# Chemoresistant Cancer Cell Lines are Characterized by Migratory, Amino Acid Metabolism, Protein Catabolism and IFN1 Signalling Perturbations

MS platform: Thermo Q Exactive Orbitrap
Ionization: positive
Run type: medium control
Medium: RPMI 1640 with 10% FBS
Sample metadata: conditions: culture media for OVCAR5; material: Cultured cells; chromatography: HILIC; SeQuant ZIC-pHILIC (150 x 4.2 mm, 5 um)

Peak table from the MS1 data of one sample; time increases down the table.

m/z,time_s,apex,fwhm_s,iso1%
695.128,430,9.9e5,5,-
461.857,431,2.1e6,8,86
169.876,431,1.2e6,5,-
453.082,431,1.1e6,4,-
324.866,431,9.4e5,4,-
100.112,432,2.6e6,5,-
905.677,432,2.4e6,5,-
326.378,432,2.3e6,5,-
272.233,432,2.2e6,6,-
249.157,432,2.0e6,4,-
227.677,432,1.5e6,6,-
453.591,432,8.4e5,4,-
160.043,433,2.5e6,7,-
332.331,433,1.8e6,7,-
175.087,433,1.7e6,5,-
216.159,433,1.5e6,6,-
146.987,433,1.1e6,5,-
232.118,433,1.1e6,5,-
421.055,433,9.8e5,25,-
160.097,434,3.1e6,4,-
323.105,434,2.7e6,4,-
226.004,434,2.3e6,4,-
150.059,434,2.2e6,4,-
237.134,434,2.1e6,4,-
91.054,434,2.0e6,3,-
616.427,434,1.9e6,5,-
235.118,434,1.9e6,3,-
247.108,434,1.7e6,4,-
139.098,434,1.6e6,5,-
204.123,434,9.5e5,8,-
419.058,434,8.7e5,38,-
288.921,435,2.2e6,5,-
201.986,435,2.0e6,5,-
161.092,435,1.8e6,6,-
127.050,435,1.8e6,5,-
144.066,435,1.3e6,7,-
360.972,435,1.3e6,5,-
526.874,435,1.3e6,4,-
114.055,435,1.1e6,5,-
202.180,435,2.5e6,11,-
